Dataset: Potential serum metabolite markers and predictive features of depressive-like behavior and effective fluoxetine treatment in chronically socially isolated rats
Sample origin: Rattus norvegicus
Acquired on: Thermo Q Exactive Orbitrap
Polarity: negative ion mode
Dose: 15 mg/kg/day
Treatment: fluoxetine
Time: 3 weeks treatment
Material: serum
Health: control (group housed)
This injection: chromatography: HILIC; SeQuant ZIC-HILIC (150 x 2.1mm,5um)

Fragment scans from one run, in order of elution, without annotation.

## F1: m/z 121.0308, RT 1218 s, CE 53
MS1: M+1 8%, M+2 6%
n | Peak m/z | RelativeIntensity
---: | ---: | ---:
1 | 52.4547 | 14
2 | 53.6998 | 11
3 | 57.9077 | 13
4 | 81.5922 | 14
5 | 121.0308 | 100

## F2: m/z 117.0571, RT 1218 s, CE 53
n | Peak m/z | RelativeIntensity
---: | ---: | ---:
1 | 59.0134 | 43
2 | 63.0513 | 40
3 | 73.0296 | 90
4 | 99.9270 | 100
5 | 117.0568 | 63

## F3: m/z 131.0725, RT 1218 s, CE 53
n | Peak m/z | RelativeIntensity
---: | ---: | ---:
1 | 53.3290 | 44
2 | 57.7248 | 46
3 | 65.3812 | 55
4 | 68.8782 | 50
5 | 85.0666 | 100
6 | 131.0734 | 56

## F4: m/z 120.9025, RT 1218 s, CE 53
n | Peak m/z | RelativeIntensity
---: | ---: | ---:
1 | 51.7849 | 76
2 | 57.5913 | 72
3 | 57.8147 | 68
4 | 69.1046 | 100
5 | 80.4119 | 78

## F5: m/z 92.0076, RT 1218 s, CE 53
n | Peak m/z | RelativeIntensity
---: | ---: | ---:
1 | 62.5686 | 94
2 | 71.9221 | 78
3 | 80.9215 | 100
4 | 85.5547 | 83

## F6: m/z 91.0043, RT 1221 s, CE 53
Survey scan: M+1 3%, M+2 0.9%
n | Peak m/z | RelativeIntensity
---: | ---: | ---:
1 | 51.2200 | 74
2 | 75.9349 | 96
3 | 87.5805 | 100
4 | 88.8877 | 95

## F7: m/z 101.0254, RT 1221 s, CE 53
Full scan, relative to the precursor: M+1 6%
n | Peak m/z | RelativeIntensity
---: | ---: | ---:
1 | 51.2126 | 100
2 | 56.7175 | 88
3 | 62.5700 | 78
4 | 77.4014 | 91
5 | 83.5506 | 75
6 | 91.9739 | 97

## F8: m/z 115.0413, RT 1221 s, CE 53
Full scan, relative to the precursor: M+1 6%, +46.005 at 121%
n | Peak m/z | RelativeIntensity
---: | ---: | ---:
1 | 54.5715 | 90
2 | 62.8414 | 100
3 | 68.0150 | 92

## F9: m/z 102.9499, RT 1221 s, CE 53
n | Peak m/z | RelativeIntensity
---: | ---: | ---:
1 | 57.0346 | 38
2 | 59.0136 | 100
3 | 73.0296 | 73
4 | 91.9743 | 29

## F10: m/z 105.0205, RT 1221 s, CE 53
n | Peak m/z | RelativeIntensity
---: | ---: | ---:
1 | 53.1132 | 72
2 | 67.1957 | 89
3 | 68.4450 | 100
4 | 93.3669 | 80

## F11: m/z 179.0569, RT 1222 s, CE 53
n | Peak m/z | RelativeIntensity
---: | ---: | ---:
1 | 50.2751 | 70
2 | 50.8018 | 75
3 | 59.7508 | 85
4 | 61.8713 | 84
5 | 71.8131 | 89
6 | 78.9977 | 98
7 | 94.5739 | 93
8 | 111.8095 | 100

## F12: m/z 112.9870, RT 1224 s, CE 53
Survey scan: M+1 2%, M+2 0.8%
n | Peak m/z | RelativeIntensity
---: | ---: | ---:
1 | 53.2126 | 4
2 | 56.7299 | 3
3 | 62.6031 | 4
4 | 68.9958 | 100
5 | 74.1386 | 4
6 | 84.2849 | 4

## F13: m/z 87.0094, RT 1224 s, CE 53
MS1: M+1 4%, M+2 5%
n | Peak m/z | RelativeIntensity
---: | ---: | ---:
1 | 55.1421 | 25
2 | 57.4222 | 25
3 | 62.4061 | 27
4 | 65.2067 | 27
5 | 71.0903 | 29
6 | 75.4292 | 25
7 | 78.0398 | 28
8 | 87.0093 | 100

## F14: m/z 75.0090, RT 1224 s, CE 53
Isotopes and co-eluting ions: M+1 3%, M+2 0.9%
n | Peak m/z | RelativeIntensity
---: | ---: | ---:
1 | 52.4440 | 7
2 | 65.3950 | 8
3 | 75.0091 | 100

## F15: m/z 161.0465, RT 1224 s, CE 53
n | Peak m/z | RelativeIntensity
---: | ---: | ---:
1 | 58.9978 | 65
2 | 59.0136 | 97
3 | 73.0299 | 100
4 | 76.0455 | 81

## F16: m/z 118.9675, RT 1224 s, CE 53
n | Peak m/z | RelativeIntensity
---: | ---: | ---:
1 | 62.9540 | 75
2 | 70.4921 | 100

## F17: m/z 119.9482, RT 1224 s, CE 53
n | Peak m/z | RelativeIntensity
---: | ---: | ---:
1 | 51.6085 | 11
2 | 61.9883 | 100
3 | 62.1204 | 14
4 | 72.9807 | 14
5 | 78.2234 | 14
6 | 115.3014 | 15

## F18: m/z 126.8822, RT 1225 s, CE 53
n | Peak m/z | RelativeIntensity
---: | ---: | ---:
1 | 56.9963 | 18
2 | 82.9466 | 100
3 | 88.9219 | 21
4 | 91.9756 | 28
5 | 97.9004 | 23
6 | 125.0683 | 23
7 | 126.8827 | 27

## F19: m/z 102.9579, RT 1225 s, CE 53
n | Peak m/z | RelativeIntensity
---: | ---: | ---:
1 | 52.0151 | 37
2 | 55.9337 | 46
3 | 57.0345 | 68
4 | 59.0138 | 100
5 | 73.0298 | 93

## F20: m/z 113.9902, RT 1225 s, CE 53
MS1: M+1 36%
n | Peak m/z | RelativeIntensity
---: | ---: | ---:
1 | 50.3113 | 62
2 | 50.3212 | 75
3 | 54.0263 | 91
4 | 94.4406 | 100

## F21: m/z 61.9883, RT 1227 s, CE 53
n | Peak m/z | RelativeIntensity
---: | ---: | ---:
1 | 61.9883 | 100

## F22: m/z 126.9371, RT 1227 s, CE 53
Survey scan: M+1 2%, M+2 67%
n | Peak m/z | RelativeIntensity
---: | ---: | ---:
1 | 57.9864 | 28
2 | 65.7210 | 30
3 | 79.1875 | 30
4 | 82.9465 | 100
5 | 105.3981 | 33
6 | 111.0181 | 31

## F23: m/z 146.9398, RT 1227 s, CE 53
n | Peak m/z | RelativeIntensity
---: | ---: | ---:
1 | 53.0180 | 3
2 | 58.9588 | 4
3 | 61.9883 | 100
4 | 87.9259 | 4
5 | 89.0253 | 5
6 | 90.9721 | 11
7 | 102.9497 | 6
8 | 118.9678 | 12

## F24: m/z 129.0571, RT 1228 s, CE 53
n | Peak m/z | RelativeIntensity
---: | ---: | ---:
1 | 60.7155 | 48
2 | 73.8127 | 52
3 | 84.0466 | 56
4 | 84.9439 | 100
5 | 95.4762 | 47
6 | 95.6499 | 49
7 | 129.0569 | 61

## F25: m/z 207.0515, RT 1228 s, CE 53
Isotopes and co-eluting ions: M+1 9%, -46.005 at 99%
n | Peak m/z | RelativeIntensity
---: | ---: | ---:
1 | 54.1362 | 74
2 | 68.9091 | 84
3 | 71.5399 | 98
4 | 77.4865 | 86
5 | 79.4617 | 99
6 | 95.5892 | 80
7 | 98.0348 | 96
8 | 119.9852 | 98
9 | 141.7140 | 100

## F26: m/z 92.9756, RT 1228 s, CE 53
n | Peak m/z | RelativeIntensity
---: | ---: | ---:
1 | 54.6802 | 90
2 | 71.7906 | 100

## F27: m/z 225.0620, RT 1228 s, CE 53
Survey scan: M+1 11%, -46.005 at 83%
n | Peak m/z | RelativeIntensity
---: | ---: | ---:
1 | 69.0280 | 72
2 | 85.9774 | 70
3 | 89.9745 | 71
4 | 147.9423 | 100

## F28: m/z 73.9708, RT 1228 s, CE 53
n | Peak m/z | RelativeIntensity
---: | ---: | ---:
1 | 53.5409 | 88
2 | 65.8891 | 100

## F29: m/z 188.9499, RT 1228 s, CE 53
n | Peak m/z | RelativeIntensity
---: | ---: | ---:
1 | 66.7560 | 83
2 | 79.5052 | 90
3 | 79.7427 | 100
4 | 92.4942 | 88

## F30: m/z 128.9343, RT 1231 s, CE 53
n | Peak m/z | RelativeIntensity
---: | ---: | ---:
1 | 64.8740 | 40
2 | 70.5831 | 45
3 | 73.1429 | 39
4 | 80.1240 | 41
5 | 84.9436 | 100
6 | 87.0518 | 39
7 | 101.0940 | 41
8 | 115.4482 | 49

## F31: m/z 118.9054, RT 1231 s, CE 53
n | Peak m/z | RelativeIntensity
---: | ---: | ---:
1 | 50.3865 | 70
2 | 54.4493 | 81
3 | 62.5580 | 83
4 | 64.1090 | 78
5 | 77.0466 | 100

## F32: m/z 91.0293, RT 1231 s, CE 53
n | Peak m/z | RelativeIntensity
---: | ---: | ---:
1 | 71.8385 | 43
2 | 81.6049 | 43
3 | 86.7372 | 44
4 | 91.0296 | 100

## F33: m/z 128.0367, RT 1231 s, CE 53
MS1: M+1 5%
n | Peak m/z | RelativeIntensity
---: | ---: | ---:
1 | 60.0143 | 31
2 | 91.9759 | 36
3 | 99.0477 | 40
4 | 128.0368 | 100

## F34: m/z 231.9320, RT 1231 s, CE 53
n | Peak m/z | RelativeIntensity
---: | ---: | ---:
1 | 51.5105 | 64
2 | 52.8709 | 78
3 | 77.8161 | 78
4 | 99.3901 | 84
5 | 109.1124 | 85
6 | 126.6429 | 100
7 | 171.6409 | 87

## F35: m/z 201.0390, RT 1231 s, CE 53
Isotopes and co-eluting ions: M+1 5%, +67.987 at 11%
n | Peak m/z | RelativeIntensity
---: | ---: | ---:
1 | 53.0184 | 26
2 | 76.0907 | 27
3 | 89.0251 | 100
4 | 195.1660 | 35

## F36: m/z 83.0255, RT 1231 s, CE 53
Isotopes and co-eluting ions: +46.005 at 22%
n | Peak m/z | RelativeIntensity
---: | ---: | ---:
1 | 55.2802 | 39
2 | 61.0575 | 36
3 | 62.1805 | 34
4 | 83.0256 | 100

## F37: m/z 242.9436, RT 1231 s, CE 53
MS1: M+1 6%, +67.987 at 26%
n | Peak m/z | RelativeIntensity
---: | ---: | ---:
1 | 54.6170 | 80
2 | 72.9021 | 86
3 | 85.2695 | 94
4 | 105.9556 | 89
5 | 136.7462 | 87
6 | 161.0719 | 100

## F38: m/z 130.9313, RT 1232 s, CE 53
n | Peak m/z | RelativeIntensity
---: | ---: | ---:
1 | 52.0667 | 46
2 | 54.3049 | 47
3 | 62.3932 | 49
4 | 79.7939 | 48
5 | 82.5848 | 49
6 | 85.0664 | 100

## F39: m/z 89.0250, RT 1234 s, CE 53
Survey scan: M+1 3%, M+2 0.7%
n | Peak m/z | RelativeIntensity
---: | ---: | ---:
1 | 71.0139 | 3
2 | 87.0095 | 2
3 | 89.0251 | 100

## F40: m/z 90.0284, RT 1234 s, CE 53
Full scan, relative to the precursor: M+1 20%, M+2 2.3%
n | Peak m/z | RelativeIntensity
---: | ---: | ---:
1 | 52.9565 | 4
2 | 53.7810 | 4
3 | 90.0284 | 100

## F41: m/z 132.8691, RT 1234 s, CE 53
n | Peak m/z | RelativeIntensity
---: | ---: | ---:
1 | 54.4227 | 6
2 | 58.3788 | 7
3 | 63.3664 | 7
4 | 105.6059 | 8
5 | 126.0509 | 9
6 | 132.8693 | 100

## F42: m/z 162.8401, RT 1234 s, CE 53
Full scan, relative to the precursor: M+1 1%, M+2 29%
n | Peak m/z | RelativeIntensity
---: | ---: | ---:
1 | 68.9546 | 18
2 | 83.9459 | 18
3 | 122.0724 | 19
4 | 162.8405 | 100

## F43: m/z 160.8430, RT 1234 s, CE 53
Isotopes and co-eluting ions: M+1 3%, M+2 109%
n | Peak m/z | RelativeIntensity
---: | ---: | ---:
1 | 73.0298 | 15
2 | 91.9732 | 13
3 | 152.8294 | 16
4 | 160.8432 | 100

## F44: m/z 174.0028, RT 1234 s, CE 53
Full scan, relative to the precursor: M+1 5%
n | Peak m/z | RelativeIntensity
---: | ---: | ---:
1 | 50.3658 | 5
2 | 59.7556 | 5
3 | 61.9883 | 100
4 | 82.8608 | 6
5 | 83.0178 | 6
6 | 84.4608 | 7
7 | 101.6711 | 6
8 | 155.1416 | 6

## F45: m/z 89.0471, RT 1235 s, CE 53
n | Peak m/z | RelativeIntensity
---: | ---: | ---:
1 | 71.0139 | 100
2 | 72.9933 | 19
3 | 87.0095 | 62

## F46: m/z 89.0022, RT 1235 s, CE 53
n | Peak m/z | RelativeIntensity
---: | ---: | ---:
1 | 71.0139 | 100
2 | 87.0093 | 72

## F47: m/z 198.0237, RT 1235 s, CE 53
n | Peak m/z | RelativeIntensity
---: | ---: | ---:
1 | 52.3108 | 54
2 | 59.6360 | 51
3 | 61.9882 | 100
4 | 63.9623 | 100
5 | 64.8937 | 55
6 | 66.4298 | 55
7 | 71.6595 | 63
8 | 135.6170 | 59
9 | 138.6646 | 67
10 | 147.5165 | 65
11 | 174.4501 | 70

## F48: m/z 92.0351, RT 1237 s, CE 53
n | Peak m/z | RelativeIntensity
---: | ---: | ---:
1 | 61.7711 | 4
2 | 92.0353 | 100

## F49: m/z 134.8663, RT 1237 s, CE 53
n | Peak m/z | RelativeIntensity
---: | ---: | ---:
1 | 59.9575 | 7
2 | 89.0254 | 13
3 | 91.9740 | 7
4 | 134.8668 | 100

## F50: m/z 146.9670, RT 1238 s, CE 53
n | Peak m/z | RelativeIntensity
---: | ---: | ---:
1 | 61.9883 | 100
2 | 75.9298 | 5
3 | 87.9262 | 7
4 | 89.0251 | 6
5 | 90.9720 | 8
6 | 102.9501 | 8
7 | 118.9674 | 12
8 | 123.9469 | 5
9 | 136.9650 | 5

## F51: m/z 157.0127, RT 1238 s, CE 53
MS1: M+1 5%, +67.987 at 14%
n | Peak m/z | RelativeIntensity
---: | ---: | ---:
1 | 50.1748 | 16
2 | 58.6837 | 16
3 | 88.3334 | 22
4 | 89.0251 | 100
5 | 120.9636 | 20
6 | 128.1777 | 18
7 | 149.2914 | 23

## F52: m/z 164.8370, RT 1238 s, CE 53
n | Peak m/z | RelativeIntensity
---: | ---: | ---:
1 | 50.6840 | 75
2 | 50.9116 | 85
3 | 56.7749 | 82
4 | 59.2704 | 84
5 | 77.0940 | 88
6 | 77.2637 | 94
7 | 84.5412 | 90
8 | 85.6109 | 80
9 | 87.6069 | 98
10 | 96.5944 | 100
11 | 115.3296 | 87
12 | 120.0360 | 85

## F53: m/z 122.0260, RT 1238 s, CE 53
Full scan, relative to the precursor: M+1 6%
n | Peak m/z | RelativeIntensity
---: | ---: | ---:
1 | 56.9507 | 42
2 | 61.9882 | 66
3 | 91.9737 | 46
4 | 94.0308 | 100
5 | 117.0676 | 40
6 | 122.0263 | 76

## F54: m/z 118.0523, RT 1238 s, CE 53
n | Peak m/z | RelativeIntensity
---: | ---: | ---:
1 | 52.2093 | 77
2 | 54.5668 | 68
3 | 57.2134 | 84
4 | 74.0253 | 100
5 | 82.3778 | 96

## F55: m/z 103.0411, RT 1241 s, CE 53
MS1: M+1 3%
n | Peak m/z | RelativeIntensity
---: | ---: | ---:
1 | 57.0343 | 31
2 | 59.0137 | 76
3 | 73.0297 | 40
4 | 103.0414 | 100

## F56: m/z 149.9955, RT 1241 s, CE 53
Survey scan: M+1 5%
n | Peak m/z | RelativeIntensity
---: | ---: | ---:
1 | 66.2604 | 94
2 | 68.6711 | 88
3 | 71.7944 | 94
4 | 79.3407 | 100
5 | 139.8482 | 86

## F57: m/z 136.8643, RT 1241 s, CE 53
n | Peak m/z | RelativeIntensity
---: | ---: | ---:
1 | 71.9894 | 26
2 | 93.0355 | 100
3 | 99.9814 | 31
4 | 129.8887 | 26
5 | 136.8643 | 92

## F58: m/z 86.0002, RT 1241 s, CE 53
n | Peak m/z | RelativeIntensity
---: | ---: | ---:
1 | 51.0099 | 35
2 | 52.2825 | 44
3 | 52.2852 | 41
4 | 53.3771 | 35
5 | 56.4650 | 39
6 | 58.3728 | 38
7 | 67.5824 | 35
8 | 72.1703 | 54
9 | 74.1070 | 45
10 | 75.4366 | 39
11 | 81.6092 | 44
12 | 86.0001 | 100

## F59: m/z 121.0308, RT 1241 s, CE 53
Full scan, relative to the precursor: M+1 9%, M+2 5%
n | Peak m/z | RelativeIntensity
---: | ---: | ---:
1 | 53.5453 | 12
2 | 59.8504 | 12
3 | 60.3133 | 11
4 | 64.3646 | 12
5 | 75.9852 | 12
6 | 84.3883 | 15
7 | 97.4152 | 14
8 | 112.2553 | 13
9 | 121.0307 | 100

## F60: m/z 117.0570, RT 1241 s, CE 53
n | Peak m/z | RelativeIntensity
---: | ---: | ---:
1 | 73.0296 | 91
2 | 99.9270 | 100
3 | 117.0574 | 86

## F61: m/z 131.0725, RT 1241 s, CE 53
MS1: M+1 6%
n | Peak m/z | RelativeIntensity
---: | ---: | ---:
1 | 55.2890 | 66
2 | 58.4898 | 64
3 | 85.0665 | 100
4 | 120.8830 | 77
5 | 131.0733 | 91

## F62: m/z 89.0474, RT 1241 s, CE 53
n | Peak m/z | RelativeIntensity
---: | ---: | ---:
1 | 71.0139 | 100
2 | 87.0093 | 68

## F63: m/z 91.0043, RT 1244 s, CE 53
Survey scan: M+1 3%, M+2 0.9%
n | Peak m/z | RelativeIntensity
---: | ---: | ---:
1 | 50.5340 | 89
2 | 50.8290 | 81
3 | 63.9166 | 85
4 | 64.2529 | 95
5 | 78.3790 | 86
6 | 78.5129 | 100

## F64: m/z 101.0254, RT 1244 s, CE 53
n | Peak m/z | RelativeIntensity
---: | ---: | ---:
1 | 67.1426 | 100
2 | 69.3970 | 98

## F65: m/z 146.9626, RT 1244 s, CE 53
n | Peak m/z | RelativeIntensity
---: | ---: | ---:
1 | 61.9883 | 100
2 | 73.0261 | 3
3 | 87.9260 | 7
4 | 89.0249 | 8
5 | 102.9498 | 6
6 | 118.9675 | 6

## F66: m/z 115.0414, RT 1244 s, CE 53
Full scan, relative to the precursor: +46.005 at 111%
n | Peak m/z | RelativeIntensity
---: | ---: | ---:
1 | 58.0968 | 60
2 | 66.6115 | 81
3 | 82.8288 | 64
4 | 85.3232 | 70
5 | 95.5340 | 100

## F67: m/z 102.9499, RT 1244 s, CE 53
n | Peak m/z | RelativeIntensity
---: | ---: | ---:
1 | 57.0345 | 72
2 | 57.0502 | 32
3 | 59.0137 | 97
4 | 73.0297 | 100

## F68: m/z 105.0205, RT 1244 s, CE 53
n | Peak m/z | RelativeIntensity
---: | ---: | ---:
1 | 51.1640 | 80
2 | 51.2554 | 84
3 | 59.0137 | 100

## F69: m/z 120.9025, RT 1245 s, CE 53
n | Peak m/z | RelativeIntensity
---: | ---: | ---:
1 | 50.3489 | 87
2 | 66.0522 | 100
3 | 67.4814 | 87
4 | 88.7445 | 91
5 | 107.2954 | 97

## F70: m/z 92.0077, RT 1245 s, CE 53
n | Peak m/z | RelativeIntensity
---: | ---: | ---:
1 | 50.6473 | 76
2 | 56.6470 | 100

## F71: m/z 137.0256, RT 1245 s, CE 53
n | Peak m/z | RelativeIntensity
---: | ---: | ---:
1 | 90.0109 | 22
2 | 93.0355 | 100
3 | 122.1392 | 21

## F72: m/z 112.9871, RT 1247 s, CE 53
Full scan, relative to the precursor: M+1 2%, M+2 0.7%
n | Peak m/z | RelativeIntensity
---: | ---: | ---:
1 | 52.0910 | 4
2 | 60.1432 | 5
3 | 68.9958 | 100
4 | 69.9265 | 4
5 | 81.5337 | 5
6 | 95.0398 | 4

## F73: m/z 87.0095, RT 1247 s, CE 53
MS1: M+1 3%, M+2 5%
n | Peak m/z | RelativeIntensity
---: | ---: | ---:
1 | 55.1919 | 22
2 | 58.9750 | 23
3 | 64.3678 | 23
4 | 67.0715 | 22
5 | 82.6921 | 28
6 | 87.0094 | 100

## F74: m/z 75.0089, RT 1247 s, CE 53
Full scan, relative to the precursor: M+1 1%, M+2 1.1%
n | Peak m/z | RelativeIntensity
---: | ---: | ---:
1 | 56.6885 | 7
2 | 68.6117 | 7
3 | 75.0089 | 100
